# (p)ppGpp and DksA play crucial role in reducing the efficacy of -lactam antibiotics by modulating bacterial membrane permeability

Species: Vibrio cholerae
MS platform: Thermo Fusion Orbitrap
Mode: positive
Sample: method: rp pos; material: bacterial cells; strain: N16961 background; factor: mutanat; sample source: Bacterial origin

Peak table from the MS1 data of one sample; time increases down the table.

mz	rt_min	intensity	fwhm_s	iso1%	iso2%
129.1275	9.73	2.5e4	11	-	-
242.2479	9.73	1.0e4	11	-	-
151.0452	9.73	9.3e3	21	-	-
199.0941	9.73	9.3e3	50	-	-
175.9852	9.73	8.5e3	14	-	-
349.1809	9.73	7.2e3	19	-	-
267.1956	9.73	6.6e3	16	-	-
237.1460	9.76	3.5e4	9	-	-
152.9693	9.76	1.4e4	106	-	-
801.4369	9.76	1.2e4	55	-	-
365.1054	9.76	9.4e3	9	-	-
221.1900	9.76	8.7e3	9	-	-
435.4423	9.76	8.4e3	7	-	-
303.1955	9.76	7.8e3	7	-	-
284.2277	9.79	3.1e4	71	-	-
180.0511	9.79	1.5e4	78	-	-
766.4687	9.79	1.4e4	35	-	-
202.0331	9.79	8.8e3	16	-	-
729.0132	9.79	8.3e3	12	-	-
157.0835	9.82	2.4e4	76	-	-
800.4752	9.82	1.5e4	48	-	-
775.4204	9.82	1.2e4	57	-	-
187.1118	9.82	1.1e4	7	-	-
285.1911	9.82	9.8e3	32	-	-
553.2410	9.82	8.6e3	16	-	-
113.0962	9.82	6.3e3	16	-	-
791.4813	9.85	2.2e4	41	-	-
806.4182	9.85	1.9e4	41	-	-
253.1409	9.85	1.5e4	28	-	-
454.2931	9.85	1.4e4	14	-	-
716.2817	9.88	3.4e4	9	-	-
716.2981	9.88	3.1e4	12	-	-
743.9833	9.91	3.6e4	30	-	-
816.4472	9.91	2.2e4	44	-	-
367.2092	9.91	2.1e4	12	-	-
711.4531	9.91	2.0e4	36	-	-
737.9849	9.91	1.7e4	48	-	-
774.5276	9.91	1.6e4	36	-	-
256.1599	9.91	1.3e4	99	-	-
104.9634	9.91	1.3e4	64	-	-
320.3162	9.91	1.2e4	53	-	-
313.1987	9.91	1.0e4	117	-	-
74.0602	9.91	9.3e3	92	-	-
123.1169	9.91	8.4e3	14	-	-
801.4795	9.91	6.7e3	14	-	-
379.2817	9.94	3.8e4	12	-	-
371.3270	9.94	3.5e4	7	-	-
635.4478	9.94	3.0e4	34	-	-
715.4528	9.94	2.4e4	44	-	-
227.2005	9.94	2.0e4	48	-	-
367.2822	9.94	1.8e4	18	-	-
378.7411	9.94	1.7e4	44	-	-
370.7483	9.94	1.7e4	41	46	-
784.4971	9.94	1.5e4	39	-	-
386.7256	9.94	1.4e4	41	-	-
307.1904	9.94	1.2e4	53	-	-
706.5017	9.94	1.1e4	34	-	-
94.0652	9.94	1.1e4	69	-	-
672.5256	9.97	3.6e4	9	37	-
677.4811	9.97	3.3e4	9	-	-
728.0086	9.97	2.5e4	34	88	-
371.3632	9.97	2.5e4	12	-	-
209.1536	9.97	2.3e4	12	-	-
335.2190	9.97	1.1e4	18	-	-
337.0748	9.97	9.3e3	11	-	-
299.1615	10.00	3.3e4	9	-	-
567.4465	10.00	3.1e4	9	-	-
754.4788	10.00	1.7e4	43	-	-
247.1694	10.00	1.5e4	14	-	-
921.8421	10.00	8.3e3	14	-	-
408.3685	10.03	3.6e4	7	-	-
523.4205	10.03	3.5e4	9	-	-
435.3682	10.03	3.3e4	7	-	-
391.3418	10.03	3.3e4	9	-	-
381.2612	10.03	2.9e4	9	-	-
508.3399	10.03	2.5e4	9	-	-
213.1849	10.03	2.3e4	12	-	-
376.3059	10.03	2.2e4	7	-	-
688.5372	10.03	1.9e4	7	-	-
257.1511	10.03	1.9e4	11	-	-
347.3156	10.03	1.8e4	7	-	-
744.9877	10.03	1.4e4	44	-	-
921.5077	10.03	1.2e4	12	-	-
426.2617	10.03	8.9e3	12	-	-
272.2585	10.06	3.4e4	7	-	-
721.6468	10.06	2.1e4	39	-	-
573.9065	10.06	1.7e4	14	61	-
312.1967	10.06	1.1e4	30	-	-
442.3011	10.06	9.6e3	44	-	-
384.7270	10.06	6.9e3	14	-	-
267.1566	10.09	2.9e4	12	-	-
275.2008	10.09	1.9e4	34	-	-
750.9925	10.09	1.4e4	14	-	-
339.2508	10.09	1.2e4	12	-	-
463.4733	10.09	9.2e3	20	-	-
459.3293	10.09	8.6e3	11	-	-
291.1944	10.12	3.8e4	21	-	-
727.5074	10.12	2.6e4	39	-	-
279.2320	10.12	1.9e4	7	-	-
730.4746	10.12	1.6e4	50	97	-
303.1956	10.12	9.3e3	28	-	-
225.1849	10.12	8.8e3	34	-	-
259.2057	10.12	8.1e3	14	-	-
163.1118	10.15	3.6e4	18	-	-
259.1904	10.15	2.5e4	20	-	-
298.3469	10.15	2.2e4	11	-	-
551.8936	10.15	1.9e4	16	57	-
272.2041	10.15	1.2e4	43	-	-
251.2007	10.15	1.2e4	21	-	-
320.2923	10.15	1.0e4	7	-	-
576.3845	10.15	9.0e3	11	-	-
366.3732	10.15	8.9e3	9	-	-
412.3786	10.18	3.3e4	14	-	-
191.1430	10.18	2.4e4	12	-	-
529.8805	10.18	1.7e4	16	-	-
554.3711	10.18	1.5e4	12	-	-
434.3606	10.18	1.2e4	9	-	-
485.8431	10.18	1.1e4	20	-	-
265.1772	10.21	3.1e4	11	-	-
300.2897	10.21	2.1e4	32	-	-
532.3582	10.21	1.1e4	9	-	-
317.2115	10.21	1.0e4	30	-	-
737.5080	10.21	8.8e3	18	-	-
163.0390	10.23	3.5e4	7	-	-
217.1587	10.23	2.1e4	11	-	-
315.1566	10.23	1.5e4	9	-	-
510.3764	10.23	9.7e3	12	-	-
257.1360	10.23	8.2e3	48	-	-
527.4028	10.23	7.3e3	12	-	-
539.2616	10.26	1.5e4	11	-	-
234.0973	10.26	1.1e4	92	-	-
565.5669	10.26	1.1e4	41	-	-
715.5011	10.26	8.2e3	21	-	-
355.2836	10.26	8.0e3	9	-	-
521.4565	10.29	3.7e4	48	37	-
150.1125	10.29	3.4e4	162	-	-
315.1946	10.29	2.5e4	12	-	-
507.8675	10.29	1.9e4	16	59	-
389.1119	10.29	1.8e4	9	-	-
455.3344	10.29	1.8e4	7	-	-
556.5299	10.29	1.7e4	23	-	-
411.0937	10.29	1.6e4	9	-	-
297.0825	10.29	1.6e4	27	-	-
206.1023	10.29	1.2e4	110	-	-
510.3452	10.29	1.2e4	9	-	-
277.2165	10.29	1.2e4	30	-	-
645.4495	10.29	8.5e3	12	-	-
130.1591	10.29	8.3e3	59	-	-
339.2894	10.29	8.0e3	20	-	-
722.4876	10.32	2.7e4	27	110	-
195.1743	10.32	2.6e4	9	-	-
408.3084	10.32	1.7e4	7	-	-
693.4699	10.32	1.6e4	46	-	-
289.2162	10.32	1.3e4	23	-	-
710.4976	10.32	1.1e4	37	-	-
775.5484	10.32	8.6e3	27	-	-
247.2268	10.32	8.3e3	20	-	-
747.5727	10.32	8.3e3	14	-	-
205.1951	10.32	7.6e3	34	-	-
485.8543	10.35	2.0e4	14	-	-
313.2347	10.35	1.4e4	12	-	-
569.5142	10.35	1.4e4	55	-	-
488.3318	10.35	1.2e4	9	-	-
797.5306	10.35	1.2e4	57	-	-
792.5739	10.35	1.1e4	20	-	-
195.0877	10.35	8.6e3	36	-	-
560.4705	10.35	5.9e3	12	-	-
358.3680	10.38	3.7e4	7	-	-
475.2973	10.38	2.9e4	14	-	-
449.3602	10.38	2.5e4	21	-	-
417.1393	10.38	2.2e4	9	-	-
401.2875	10.38	2.2e4	9	-	-
357.2610	10.38	2.1e4	12	-	-
445.3138	10.38	2.1e4	7	-	-
401.1670	10.38	1.8e4	11	-	-
489.3401	10.38	1.6e4	9	-	-
759.4470	10.38	1.5e4	59	-	-
572.4372	10.38	1.5e4	12	-	-
538.5196	10.38	1.4e4	23	-	-
444.4049	10.38	1.3e4	18	-	-
714.5081	10.38	1.2e4	12	-	-
440.3583	10.38	1.2e4	12	-	-
647.4647	10.38	1.1e4	55	-	-
273.2425	10.38	1.1e4	59	-	-
597.5452	10.38	7.8e3	16	-	-
399.3471	10.38	7.8e3	7	-	-
497.2793	10.38	7.6e3	7	-	-
169.1223	10.38	6.7e3	21	-	-
551.5044	10.41	2.7e4	50	46	-
523.6564	10.41	2.0e4	7	-	-
651.5671	10.41	2.0e4	27	47	-
785.4629	10.41	1.7e4	57	-	-
484.3846	10.41	1.6e4	12	-	-
577.3925	10.41	1.6e4	9	-	-
245.0508	10.41	1.5e4	144	-	-
528.4106	10.41	1.5e4	12	-	-
715.0010	10.41	1.4e4	36	57	-
463.8413	10.41	1.3e4	9	-	-
603.5346	10.41	1.3e4	50	-	-
533.3662	10.41	1.2e4	12	-	-
273.1850	10.41	7.4e3	11	-	-
312.3261	10.44	3.7e4	9	-	-
395.2405	10.44	2.8e4	7	-	-
393.2976	10.44	1.6e4	32	-	-
390.2850	10.44	1.5e4	12	-	-
724.9767	10.44	1.3e4	18	-	-
414.4307	10.44	1.1e4	12	-	-
357.7401	10.44	8.9e3	11	-	-
882.5698	10.44	8.4e3	23	-	-
202.0331	10.44	8.3e3	27	-	-
285.1911	10.44	6.8e3	16	-	-
734.4702	10.47	1.7e4	82	-	-
386.7329	10.47	1.6e4	30	-	-
372.3192	10.47	7.2e3	11	-	-
298.3469	10.50	2.3e4	14	-	-
399.3946	10.50	2.1e4	12	-	-
370.7580	10.50	1.6e4	32	-	-
179.1430	10.50	9.5e3	60	-	-
715.5102	10.50	8.2e3	14	96	-
429.4052	10.53	3.6e4	11	33	-
457.4365	10.53	3.3e4	11	-	-
245.6158	10.53	2.6e4	7	-	-
517.4211	10.53	2.2e4	11	-	-
590.3656	10.53	1.8e4	11	-	-
422.3031	10.53	1.7e4	9	-	-
287.2007	10.56	3.1e4	14	-	-
354.4096	10.56	2.7e4	7	-	-
554.5507	10.56	2.2e4	25	39	-
337.2350	10.56	1.6e4	7	-	-
360.3238	10.59	3.6e4	11	-	-
447.3468	10.59	3.6e4	16	33	-
469.3289	10.59	3.4e4	11	-	-
372.3474	10.59	3.1e4	7	-	-
709.9821	10.59	2.8e4	28	-	-
413.2663	10.59	2.5e4	20	-	-
615.5752	10.59	2.0e4	48	-	-
701.4928	10.59	1.7e4	30	-	-
267.0327	10.59	1.3e4	76	-	-
693.5636	10.59	1.2e4	27	-	-
721.5772	10.59	9.5e3	9	-	-
528.4990	10.59	9.5e3	12	-	-
563.4648	10.59	9.4e3	16	-	-
442.3012	10.59	9.2e3	14	-	-
316.2848	10.59	9.0e3	20	-	-
409.2925	10.59	7.3e3	7	-	-
537.5354	10.62	3.1e4	36	49	-
385.2031	10.62	2.4e4	7	-	-
559.5175	10.62	2.4e4	16	-	-
373.2250	10.62	1.8e4	7	-	-
353.2663	10.62	1.8e4	16	-	-
498.8778	10.62	1.5e4	9	-	-
617.5123	10.62	1.5e4	21	-	-
706.5026	10.62	1.1e4	14	-	-
521.3822	10.62	9.1e3	7	-	-
331.2843	10.62	8.7e3	11	-	-
851.5757	10.62	8.4e3	9	-	-
612.5566	10.62	8.4e3	46	-	-
257.1900	10.62	8.3e3	27	-	-
656.5834	10.62	6.0e3	14	-	-
650.4764	10.65	3.2e4	18	41	-
695.3551	10.65	2.8e4	11	-	-
431.1550	10.65	2.2e4	9	-	-
686.7027	10.65	1.2e4	14	-	-
696.3684	10.65	1.1e4	14	-	-
465.2611	10.68	3.1e4	9	-	-
355.2151	10.68	2.8e4	7	-	-
253.2164	10.68	2.4e4	9	-	-
438.5034	10.68	2.3e4	16	39	-
415.1827	10.68	1.8e4	12	-	-
434.2668	10.68	1.7e4	9	-	-
205.1951	10.68	1.2e4	12	-	-
307.1905	10.71	3.1e4	11	-	-
329.1725	10.71	2.9e4	7	-	-
433.3526	10.71	2.1e4	7	-	-
690.7336	10.71	1.3e4	32	-	-
167.1067	10.71	7.4e3	18	-	-
97.1013	10.71	6.1e3	9	-	-
223.0637	10.71	5.4e3	9	-	-
526.5196	10.74	2.5e4	14	-	-
130.9630	10.74	6.2e3	11	-	-
373.2185	10.77	1.9e4	20	74	-
701.9930	10.77	1.5e4	32	-	-
690.2808	10.77	1.4e4	34	-	-
717.9667	10.77	1.3e4	36	-	-
323.2193	10.77	9.3e3	11	-	-
303.2320	10.80	3.6e4	11	-	-
709.4800	10.80	3.5e4	36	-	-
360.2108	10.80	9.3e3	16	-	-
357.7402	10.80	8.5e3	16	-	-
141.9586	10.80	7.5e3	18	-	-
120.0198	10.80	6.9e3	18	-	-
700.4849	10.80	6.8e3	7	136	-
708.4732	10.83	2.3e4	12	82	-
704.4570	10.83	2.1e4	21	56	-
323.2557	10.83	1.9e4	9	-	-
688.9871	10.83	1.8e4	18	-	-
371.7089	10.83	1.4e4	16	-	-
447.2508	10.83	1.0e4	14	-	-
104.9634	10.83	8.1e3	16	-	-
240.1652	10.83	6.1e3	9	-	-
200.2009	10.86	3.0e4	5	-	-
695.4644	10.86	1.9e4	14	69	-
764.4175	10.86	1.1e4	14	-	-
368.4251	10.86	7.4e3	7	-	-
355.7340	10.89	3.5e4	18	50	-
282.2792	10.89	3.4e4	11	-	-
414.3214	10.89	3.2e4	7	-	-
683.4647	10.89	2.7e4	16	-	-
350.2666	10.89	2.0e4	7	-	-
669.0677	10.89	1.4e4	21	-	-
659.9621	10.89	1.4e4	21	-	-
314.2771	10.89	1.2e4	87	-	-
724.5117	10.89	1.1e4	9	-	-
340.3939	10.89	1.0e4	12	-	-
120.9809	10.89	6.1e3	12	-	-
617.4264	10.92	3.2e4	7	-	-
608.4291	10.92	3.2e4	9	28	-
771.4872	10.92	3.1e4	7	-	-
573.4001	10.92	3.1e4	9	-	-
529.3735	10.92	2.7e4	9	-	-
661.4513	10.92	2.3e4	7	-	-
359.7090	10.92	2.1e4	20	-	-
466.2930	10.92	2.1e4	7	-	-
514.6512	10.92	1.3e4	12	-	-
675.4751	10.92	9.7e3	12	109	-
715.4993	10.92	9.3e3	21	-	-
352.7392	10.95	1.4e4	14	-	-
151.0452	10.95	9.3e3	57	-	-
758.5688	10.98	1.9e4	28	-	-
351.2506	10.98	1.8e4	23	-	-
759.4477	10.98	1.2e4	11	-	-
259.0664	10.98	1.2e4	82	-	-
882.5695	10.98	1.1e4	11	-	-
483.9573	10.98	1.0e4	25	-	-
371.1627	11.01	3.5e4	9	-	-
186.0042	11.01	2.5e4	12	-	-
590.4834	11.01	2.4e4	21	-	-
281.2476	11.01	2.3e4	9	-	-
168.9800	11.01	2.1e4	98	-	-
445.1706	11.01	1.4e4	12	-	-
668.6565	11.01	1.1e4	25	-	-
289.2162	11.01	9.0e3	11	-	-
376.1742	11.04	3.6e4	12	-	-
734.4825	11.04	2.4e4	7	-	-
645.4981	11.04	2.3e4	12	-	-
627.4673	11.04	2.1e4	14	-	-
650.4527	11.04	1.8e4	14	-	-
737.5014	11.04	1.6e4	12	-	-
947.7889	11.04	1.4e4	7	-	-
299.2944	11.07	3.4e4	7	-	-
463.2362	11.07	2.1e4	7	-	-
382.4405	11.07	2.0e4	14	-	-
540.4191	11.07	1.5e4	12	-	-
388.3423	11.07	1.2e4	7	-	-
749.5337	11.09	3.7e4	25	47	-
543.8845	11.09	2.6e4	9	97	-
321.3153	11.09	2.6e4	7	-	-
642.6035	11.09	2.2e4	11	-	-
235.2056	11.09	2.0e4	11	-	-
977.8356	11.09	1.6e4	7	74	-
542.8770	11.09	1.5e4	7	-	-
693.5633	11.09	1.4e4	20	-	-
535.8960	11.09	1.2e4	9	-	-
449.2850	11.09	1.2e4	7	-	-
597.5448	11.09	1.0e4	20	-	-
97.1013	11.09	9.5e3	23	-	-
271.2057	11.09	7.3e3	12	-	-
680.4866	11.12	2.7e4	12	-	-
556.8923	11.12	2.3e4	9	-	-
593.5138	11.12	2.0e4	30	34	-
567.4988	11.12	1.6e4	23	-	-
752.5207	11.12	1.5e4	25	-	-
560.4706	11.12	1.2e4	21	-	-
699.5950	11.12	1.2e4	87	-	-
781.5276	11.12	1.1e4	12	-	-
344.2256	11.12	1.0e4	12	-	-
759.5739	11.12	8.6e3	35	-	-
693.4761	11.15	3.5e4	14	38	-
776.5730	11.15	1.4e4	12	-	-
247.2056	11.18	3.8e4	5	-	-
271.2632	11.18	3.2e4	9	-	-
508.5454	11.18	1.8e4	53	-	-
283.2031	11.18	1.7e4	11	-	-
364.2245	11.18	1.3e4	29	-	-
579.5360	11.18	1.2e4	84	-	-
337.7071	11.18	1.0e4	12	-	-
339.2894	11.21	2.2e4	28	-	-
740.5369	11.21	1.6e4	30	-	-
355.7341	11.21	1.6e4	18	-	-
508.5817	11.21	1.5e4	39	-	-
734.5323	11.21	1.3e4	20	-	-
676.4828	11.21	1.1e4	37	-	-
682.4427	11.21	9.7e3	9	-	-
985.9059	11.21	6.7e3	14	-	-
685.7108	11.24	2.1e4	9	-	-
658.4407	11.24	1.5e4	12	-	-
588.5016	11.24	1.4e4	41	-	-
386.3994	11.24	1.3e4	7	-	-
708.4725	11.27	1.6e4	29	-	-
312.3261	11.27	1.1e4	9	-	-
